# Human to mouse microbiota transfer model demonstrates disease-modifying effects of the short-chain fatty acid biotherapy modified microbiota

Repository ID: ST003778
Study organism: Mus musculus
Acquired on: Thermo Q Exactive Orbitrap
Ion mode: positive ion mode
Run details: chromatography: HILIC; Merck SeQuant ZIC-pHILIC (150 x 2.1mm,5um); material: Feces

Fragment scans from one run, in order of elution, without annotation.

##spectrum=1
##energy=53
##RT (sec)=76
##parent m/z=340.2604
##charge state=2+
m/z|intensité
82.0653|11
83.0856|20
100.1122|100
111.0443|15
128.0710|11
163.6442|12
182.1544|31
209.1653|23
210.1495|57
211.1528|9
213.1785|28
227.1758|37
276.7283|83
277.2299|30
326.2804|12
331.2547|22
331.7560|10
340.2599|85
343.3074|46
344.3106|11
452.3604|26
453.3548|10

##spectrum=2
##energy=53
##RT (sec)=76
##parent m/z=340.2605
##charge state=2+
m/z|intensité
82.0652|11
83.0857|19
100.1122|100
110.0603|9
111.0442|15
128.0710|11
163.6441|13
182.1545|32
209.1655|21
210.1496|57
211.1531|9
213.1786|30
227.1757|35
276.7283|82
277.2299|34
326.2802|12
331.2546|19
340.2600|78
343.3073|45
344.3107|11
452.3604|23
453.3577|11

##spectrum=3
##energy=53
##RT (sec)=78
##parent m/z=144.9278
m/z|intensité
62.9293|66
100.0758|3
103.9557|7
121.9663|100
122.9699|2
128.0707|2
144.9277|5

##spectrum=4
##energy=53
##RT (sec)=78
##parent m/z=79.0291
m/z|intensité
52.0185|4
61.0109|25
62.0187|7
62.9901|4
63.9980|100

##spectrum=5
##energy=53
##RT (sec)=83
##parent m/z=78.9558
m/z|intensité
52.0185|5
61.0109|25
62.0187|7
62.9902|4
63.9980|100

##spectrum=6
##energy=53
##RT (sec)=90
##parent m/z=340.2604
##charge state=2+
m/z|intensité
55.0545|11
82.0653|13
83.0494|9
83.0857|21
100.1122|100
110.0602|9
111.0441|15
128.0708|12
163.6442|10
182.1545|31
209.1653|20
210.1495|49
213.1785|24
227.1758|36
276.7284|74
277.2300|25
326.2809|10
331.2550|20
340.2599|77
343.3074|43
344.3094|9
452.3605|22

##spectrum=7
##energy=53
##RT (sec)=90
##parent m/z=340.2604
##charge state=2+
m/z|intensité
82.0653|11
83.0857|21
100.1122|100
110.0602|9
111.0443|13
128.0709|12
163.6441|14
182.1545|30
209.1654|24
210.1495|55
213.1784|26
227.1757|33
276.7282|77
277.2299|32
326.2804|11
331.2548|19
331.7563|8
340.2599|84
343.3072|43
344.3104|10
452.3600|27
453.3531|11

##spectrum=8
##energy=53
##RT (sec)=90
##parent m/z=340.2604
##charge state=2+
m/z|intensité
55.0545|11
82.0653|13
83.0856|20
100.1122|100
111.0442|13
128.0709|11
163.6441|11
182.1545|31
209.1653|22
210.1495|54
213.1785|24
227.1758|38
276.7283|73
277.2299|31
326.2801|10
331.2549|15
331.7559|12
340.2599|79
343.3072|42
344.3102|10
452.3596|22
453.3566|11

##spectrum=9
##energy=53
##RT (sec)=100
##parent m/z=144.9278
m/z|intensité
62.9293|64
100.0759|3
103.9557|7
121.9664|100
122.9701|2
128.0707|2
144.9277|5

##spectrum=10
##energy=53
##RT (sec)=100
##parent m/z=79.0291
m/z|intensité
52.0185|5
61.0109|25
62.0187|7
62.9902|4
63.9980|100

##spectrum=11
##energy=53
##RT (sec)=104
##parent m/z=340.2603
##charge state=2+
m/z|intensité
55.0545|11
82.0653|11
83.0857|19
100.1122|98
110.0603|11
111.0443|12
128.0709|13
163.6442|10
182.1546|34
209.1656|23
210.1496|57
213.1786|29
227.1760|37
276.7285|83
277.2299|32
326.2806|12
331.2549|20
340.2601|100
343.3073|46
344.3099|11
452.3605|28
453.3515|10

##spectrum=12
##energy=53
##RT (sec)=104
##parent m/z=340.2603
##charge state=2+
m/z|intensité
82.0653|12
83.0857|20
100.1122|100
111.0441|12
128.0709|13
163.6441|12
182.1544|33
209.1655|25
210.1496|59
211.1530|9
213.1786|31
213.6798|10
227.1759|32
276.7284|78
277.2302|34
326.2809|12
331.2547|22
340.2599|81
343.3074|45
344.3107|10
452.3604|27
453.3568|13

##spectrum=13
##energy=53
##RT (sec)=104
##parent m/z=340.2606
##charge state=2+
m/z|intensité
55.0545|10
82.0653|10
83.0857|23
100.1122|100
111.0442|17
128.0708|13
163.6440|14
182.1545|32
209.1654|23
210.1495|54
213.1785|25
213.6801|9
227.1758|37
276.7283|70
277.2299|35
326.2815|12
331.2545|20
340.2600|76
343.3071|46
344.3100|12
452.3605|23
453.3566|11

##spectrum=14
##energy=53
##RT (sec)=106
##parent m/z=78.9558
m/z|intensité
52.0186|5
61.0109|25
62.0188|7
62.9901|4
63.9980|100

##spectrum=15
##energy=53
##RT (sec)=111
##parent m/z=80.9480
m/z|intensité
54.0341|94
55.0375|7
56.9651|6
63.0067|20
63.9979|17
64.9974|11
65.0012|17
65.9938|100
80.9477|7

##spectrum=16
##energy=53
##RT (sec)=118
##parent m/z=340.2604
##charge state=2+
m/z|intensité
55.0545|12
82.0652|12
83.0856|23
100.1122|99
110.0602|11
111.0442|16
128.0707|11
163.6440|14
182.1545|35
209.1653|25
210.1495|60
213.1784|30
227.1757|37
276.7283|96
277.2298|29
326.2807|14
331.2547|22
331.7561|10
340.2598|100
343.3073|50
344.3103|10
452.3602|26

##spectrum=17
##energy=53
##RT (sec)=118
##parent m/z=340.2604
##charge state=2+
m/z|intensité
82.0653|11
83.0856|22
100.1122|100
110.0603|9
111.0442|13
128.0709|13
163.6441|11
182.1544|31
209.1653|22
210.1494|52
213.1785|28
227.1757|37
276.7282|83
277.2299|30
326.2810|11
331.2545|21
331.7564|10
340.2598|81
343.3071|49
344.3100|10
452.3604|24
453.3561|11

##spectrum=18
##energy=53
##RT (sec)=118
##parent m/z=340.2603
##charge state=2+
m/z|intensité
82.0652|11
83.0857|21
100.1122|100
110.0602|10
111.0442|14
128.0709|10
163.6440|11
182.1544|32
209.1655|25
210.1495|57
213.1786|25
213.6804|10
227.1758|33
276.7283|72
277.2299|34
326.2815|11
331.2543|18
340.2598|74
343.3069|46
344.3105|12
452.3602|24
453.3546|12

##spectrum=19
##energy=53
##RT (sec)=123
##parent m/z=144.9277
m/z|intensité
62.9293|66
80.9396|2
100.0759|3
103.9556|6
121.9663|100
122.9701|2
128.0709|3
144.9279|5

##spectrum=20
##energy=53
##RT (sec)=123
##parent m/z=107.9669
m/z|intensité
62.9820|100
67.0543|29
79.0547|17

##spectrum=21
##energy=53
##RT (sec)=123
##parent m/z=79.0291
m/z|intensité
52.0185|4
61.0109|26
62.0187|7
62.9901|4
63.9980|100

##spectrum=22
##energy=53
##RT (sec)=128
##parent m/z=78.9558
m/z|intensité
52.0185|5
61.0109|25
62.0187|7
62.9902|4
63.9980|100

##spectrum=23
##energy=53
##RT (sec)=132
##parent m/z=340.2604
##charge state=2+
m/z|intensité
55.0546|11
82.0653|12
83.0857|20
100.1122|100
110.0604|9
111.0443|15
128.0711|12
163.6442|14
182.1545|33
209.1655|24
210.1495|52
213.1787|25
227.1758|34
276.7284|76
277.2302|31
326.2808|11
331.2544|16
340.2600|77
343.3073|45
344.3116|9
452.3603|24
453.3557|11

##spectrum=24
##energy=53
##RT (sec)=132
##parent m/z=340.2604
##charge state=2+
m/z|intensité
82.0652|12
83.0856|20
100.1122|100
111.0443|15
128.0707|11
163.6442|14
182.1545|35
209.1655|25
210.1496|57
211.1528|11
213.1784|29
227.1759|37
276.7283|84
277.2299|31
326.2815|11
331.2548|21
331.7556|11
340.2599|88
343.3071|45
344.3109|12
452.3599|27
453.3549|12

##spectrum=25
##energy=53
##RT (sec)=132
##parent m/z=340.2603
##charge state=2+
m/z|intensité
55.0545|11
82.0653|10
83.0857|21
100.1122|100
111.0443|13
128.0708|12
163.6442|14
182.1545|33
209.1656|24
210.1495|54
211.1531|8
213.1787|22
227.1759|32
276.7283|67
277.2300|32
326.2806|12
331.2546|18
340.2600|73
343.3072|45
344.3101|10
452.3603|22
453.3557|11

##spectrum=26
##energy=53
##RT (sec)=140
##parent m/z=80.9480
m/z|intensité
53.9978|9
54.0342|92
62.0143|13
63.0068|33
63.9981|26
64.0146|9
64.9975|16
65.0012|12
65.9938|100

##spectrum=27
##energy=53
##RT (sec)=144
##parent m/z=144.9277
m/z|intensité
62.9293|64
100.0758|3
103.9557|7
121.9663|100
122.9701|2
128.0706|3
144.9279|5

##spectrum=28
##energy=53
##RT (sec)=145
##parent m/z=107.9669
m/z|intensité
62.9820|100
67.0542|36
91.0545|18

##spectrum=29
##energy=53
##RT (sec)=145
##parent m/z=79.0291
m/z|intensité
52.0185|4
61.0109|24
62.0187|7
62.9902|4
63.9980|100

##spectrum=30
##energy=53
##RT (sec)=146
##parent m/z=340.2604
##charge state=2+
m/z|intensité
55.0546|11
82.0653|11
83.0857|23
100.1122|100
111.0442|14
128.0707|11
163.6442|12
182.1547|28
209.1655|25
210.1495|57
213.1785|26
227.1759|38
276.7283|85
277.2299|33
326.2807|11
331.2547|17
331.7556|11
340.2600|93
343.3073|46
344.3107|10
452.3603|26
453.3567|12

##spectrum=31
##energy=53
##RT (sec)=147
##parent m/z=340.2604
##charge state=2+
m/z|intensité
82.0653|13
83.0857|23
100.1122|100
110.0602|12
111.0441|14
128.0708|12
163.6441|12
182.1544|32
209.1653|22
210.1495|59
211.1529|10
213.1785|28
227.1757|35
276.7283|79
277.2301|32
326.2814|11
331.2546|20
340.2599|79
343.3071|48
344.3108|9
452.3603|26
453.3576|11

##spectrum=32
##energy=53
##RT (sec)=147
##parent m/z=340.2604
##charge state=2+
m/z|intensité
55.0545|9
83.0856|18
100.1122|100
110.0602|10
111.0442|15
128.0708|12
163.6442|12
182.1543|34
209.1652|25
210.1495|54
213.1784|24
227.1758|36
276.7283|77
277.2298|32
326.2805|12
331.2545|20
331.7560|9
340.2598|77
343.3071|45
344.3108|12
452.3607|23
453.3521|10

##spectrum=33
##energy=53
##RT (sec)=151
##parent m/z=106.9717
m/z|intensité
62.9819|100
64.9273|10
88.0759|11
92.0446|10

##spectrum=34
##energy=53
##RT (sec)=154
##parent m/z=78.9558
m/z|intensité
52.0185|4
61.0109|25
62.0187|7
62.9902|3
63.9980|100

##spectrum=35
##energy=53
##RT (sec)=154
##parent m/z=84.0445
m/z|intensité
56.0498|20
68.0246|32
84.0446|100

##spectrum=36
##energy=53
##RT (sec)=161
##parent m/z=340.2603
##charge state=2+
m/z|intensité
55.0545|11
82.0652|12
83.0856|21
100.1122|100
110.0603|11
111.0441|14
128.0708|11
163.6441|13
182.1544|31
209.1655|21
210.1494|60
213.1785|26
227.1756|31
276.7282|83
277.2297|29
326.2803|12
331.2541|20
331.7568|9
340.2597|88
343.3068|46
452.3599|25
453.3554|10

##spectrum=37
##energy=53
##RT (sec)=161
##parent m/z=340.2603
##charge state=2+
m/z|intensité
82.0652|12
83.0856|21
100.1121|100
110.0601|11
111.0442|14
128.0708|11
163.6439|12
182.1544|33
209.1654|23
210.1494|57
213.1785|32
227.1758|33
276.7281|80
277.2296|33
326.2809|11
331.2548|20
331.7562|10
340.2596|88
343.3070|50
344.3103|12
452.3599|27
453.3543|11

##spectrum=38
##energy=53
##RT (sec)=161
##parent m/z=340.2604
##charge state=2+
m/z|intensité
55.0545|10
82.0652|10
83.0856|19
100.1122|100
111.0442|15
128.0708|11
163.6441|13
182.1544|31
209.1653|20
210.1494|52
213.1785|24
213.6800|9
227.1758|35
276.7282|74
277.2298|33
326.2806|11
331.2544|17
340.2599|69
343.3070|42
344.3105|12
452.3605|25
453.3560|9

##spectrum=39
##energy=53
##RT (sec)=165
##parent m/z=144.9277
m/z|intensité
62.9293|64
80.9397|2
100.0759|3
103.9556|7
121.9664|100
122.9701|2
128.0710|2
144.9278|4

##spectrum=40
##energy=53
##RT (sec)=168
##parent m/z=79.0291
m/z|intensité
52.0185|4
61.0109|25
62.0188|7
62.9902|4
63.9980|100

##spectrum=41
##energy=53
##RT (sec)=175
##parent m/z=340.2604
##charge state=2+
m/z|intensité
82.0653|13
83.0856|19
100.1122|100
110.0602|11
111.0442|15
128.0708|14
163.6440|14
182.1545|36
209.1655|24
210.1494|60
213.1785|29
213.6800|10
227.1759|36
276.7283|89
277.2300|29
326.2807|12
331.2546|23
340.2599|93
343.3071|49
344.3109|11
452.3602|30
453.3579|11

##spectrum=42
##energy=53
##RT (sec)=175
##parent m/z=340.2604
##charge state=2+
m/z|intensité
82.0653|13
83.0857|20
100.1122|100
110.0601|10
111.0442|14
128.0709|13
163.6441|12
182.1545|34
209.1655|25
210.1495|57
213.1786|30
213.6802|11
227.1758|35
276.7283|75
277.2298|35
326.2807|11
331.2546|21
340.2599|81
343.3074|46
344.3104|11
452.3604|23
453.3534|12

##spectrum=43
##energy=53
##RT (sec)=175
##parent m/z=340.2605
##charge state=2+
m/z|intensité
82.0653|12
83.0856|22
100.1122|100
110.0603|10
111.0443|16
128.0708|13
163.6440|10
182.1545|30
209.1654|23
210.1494|57
213.1785|28
227.1758|35
276.7283|77
277.2299|34
326.2812|12
331.2548|18
331.7567|10
340.2597|70
343.3070|45
344.3109|11
452.3601|24
453.3576|10

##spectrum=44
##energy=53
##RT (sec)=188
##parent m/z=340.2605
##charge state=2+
m/z|intensité
82.0653|11
83.0857|21
100.1122|100
110.0602|9
111.0443|13
128.0709|11
163.6441|11
182.1545|34
209.1655|24
210.1496|53
213.1784|28
227.1759|35
276.7284|86
277.2299|28
326.2805|13
331.2546|19
331.7560|9
340.2598|82
343.3073|48
344.3110|11
452.3599|23
453.3557|10

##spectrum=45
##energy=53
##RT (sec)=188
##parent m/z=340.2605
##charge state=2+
m/z|intensité
55.0546|10
82.0653|12
83.0857|20
100.1122|100
111.0443|13
128.0710|13
163.6442|13
182.1546|30
209.1655|23
210.1495|56
213.1785|26
227.1759|34
276.7284|72
277.2304|31
326.2803|13
331.2549|18
331.7563|9
340.2597|75
343.3073|47
344.3097|9
452.3604|27
453.3524|12

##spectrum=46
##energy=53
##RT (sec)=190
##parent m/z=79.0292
m/z|intensité
52.0186|8
61.0109|27
62.0188|7
62.9903|4
63.9980|100

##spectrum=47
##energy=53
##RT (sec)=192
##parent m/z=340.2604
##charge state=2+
m/z|intensité
55.0545|18
81.0701|15
82.0653|12
83.0857|24
100.1122|100
111.0441|14
128.0707|12
163.6438|11
182.1545|29
209.1656|22
210.1496|49
213.1785|24
227.1758|33
276.7283|70
277.2299|31
326.2813|10
331.2546|13
340.2593|65
343.3070|41
344.3093|13
452.3601|22
453.3546|10

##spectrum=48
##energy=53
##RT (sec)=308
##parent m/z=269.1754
m/z|intensité
67.0545|31
70.0653|32
79.0544|32
81.0336|22
81.0701|32
84.0810|24
91.0544|39
93.0700|24
95.0493|24
95.0857|24
105.0700|26
107.0857|21
126.0553|21
126.0916|28
135.0806|20
179.1069|17
191.1436|18
211.1082|35
233.1538|40
250.2168|20
251.1642|35
269.1755|100

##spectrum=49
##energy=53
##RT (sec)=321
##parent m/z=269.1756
m/z|intensité
67.0544|47
70.0653|43
79.0543|46
81.0337|27
81.0700|45
84.0809|34
91.0544|63
93.0700|38
95.0492|39
95.0856|30
105.0701|40
107.0857|28
126.0552|62
126.0914|28
140.0710|32
142.0866|29
150.0553|27
211.1082|57
233.1537|43
250.2169|29
251.1640|39
269.1754|100

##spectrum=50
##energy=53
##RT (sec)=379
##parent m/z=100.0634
m/z|intensité
56.0498|100
72.0809|18
82.0653|50

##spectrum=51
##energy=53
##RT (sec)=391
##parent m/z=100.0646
m/z|intensité
56.0498|100
72.0810|20
82.0653|61

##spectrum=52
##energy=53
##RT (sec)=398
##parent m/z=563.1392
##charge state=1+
m/z|intensité
293.0636|100
294.0668|13

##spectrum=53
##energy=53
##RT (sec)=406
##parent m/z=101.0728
m/z|intensité
56.0498|100
72.0445|6
72.0810|17
82.0653|45

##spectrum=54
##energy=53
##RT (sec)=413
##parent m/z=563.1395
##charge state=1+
m/z|intensité
293.0636|100
294.0670|13

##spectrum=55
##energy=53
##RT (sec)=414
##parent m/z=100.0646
m/z|intensité
56.0498|100
72.0809|20
82.0653|52

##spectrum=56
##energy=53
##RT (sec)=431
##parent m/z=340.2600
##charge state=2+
m/z|intensité
70.0653|22
82.0652|12
83.0492|11
83.0857|21
100.1122|100
110.0603|12
111.0442|18
128.0708|14
163.6442|11
182.1544|32
209.1653|25
210.1494|61
213.1786|27
227.1758|35
276.7283|82
277.2300|31
324.1438|15
331.2547|18
340.2598|78
342.1553|23
343.3070|47
452.3601|24

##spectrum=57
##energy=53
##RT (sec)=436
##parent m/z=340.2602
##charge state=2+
m/z|intensité
82.0653|12
83.0857|22
100.0760|10
100.1122|100
110.0603|10
111.0443|16
128.0709|12
163.6439|13
182.1545|36
209.1655|24
210.1496|59
213.1785|29
227.1758|37
276.7283|79
277.2299|28
326.2811|12
331.2550|18
340.2599|74
343.3073|48
344.3101|10
452.3603|25
453.3552|11

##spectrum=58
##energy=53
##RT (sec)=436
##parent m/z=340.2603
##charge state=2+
m/z|intensité
70.0653|18
82.0652|12
83.0857|19
100.0759|12
100.1122|100
110.0603|11
111.0443|16
128.0708|12
163.6443|12
182.1544|28
209.1654|21
210.1495|53
213.1785|28
227.1759|36
276.7283|71
277.2299|34
324.1443|13
331.2547|15
340.2597|64
342.1559|17
343.3069|39
452.3600|24

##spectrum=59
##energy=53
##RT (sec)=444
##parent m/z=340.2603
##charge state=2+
m/z|intensité
70.0653|12
82.0653|12
83.0857|21
100.1122|100
111.0442|15
128.0708|12
163.6440|14
182.1544|31
209.1653|25
210.1495|55
213.1785|29
227.1759|36
276.7282|77
277.2300|29
326.2811|11
331.2548|18
331.7560|11
340.2599|77
343.3071|42
344.3102|11
452.3600|25
453.3580|10

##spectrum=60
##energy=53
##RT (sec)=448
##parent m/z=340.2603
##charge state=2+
m/z|intensité
55.0545|11
82.0653|12
83.0857|18
100.1122|100
110.0601|12
111.0442|14
128.0708|11
163.6440|12
182.1544|30
209.1653|24
210.1494|56
213.1786|27
227.1758|33
276.7284|78
277.2300|23
326.2811|12
331.2549|18
340.2599|74
343.3070|41
344.3099|8
452.3606|24
453.3513|9

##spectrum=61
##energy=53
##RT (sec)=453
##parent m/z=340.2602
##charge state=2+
m/z|intensité
70.0653|89
83.0857|20
86.0965|28
91.0544|19
100.1122|100
108.0811|20
111.0442|23
116.0708|23
160.0760|31
182.1545|30
209.1656|24
210.1495|51
213.1787|28
227.1759|34
276.1234|52
276.7282|61
277.2295|23
324.1450|59
340.2595|61
342.1556|47
343.3069|46
452.3608|25

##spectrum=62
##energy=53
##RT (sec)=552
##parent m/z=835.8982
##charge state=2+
m/z|intensité
120.0807|12
129.1023|9
130.0501|7
136.0757|17
147.0765|16
207.0866|7
213.0874|8
227.1034|8
228.1352|8
244.1295|100
245.1324|9
252.1088|11
347.1811|7
358.1735|9
550.2692|8
825.3891|6
837.4215|15
1150.5363|7
1258.7015|7
1314.6343|8
1427.6475|35
1428.6577|24

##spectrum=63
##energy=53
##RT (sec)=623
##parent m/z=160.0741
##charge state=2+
m/z|intensité
68.0497|9
70.0653|48
87.0442|10
95.0367|57
95.0605|37
96.0447|37
96.0684|100
99.0555|8
109.0762|11
113.0712|20
114.0552|10
116.0708|7
122.0603|17
123.0682|30
124.0871|16
137.0713|24
138.0793|9
142.0867|14
155.0580|8
160.0741|57
168.0659|9
224.0798|6
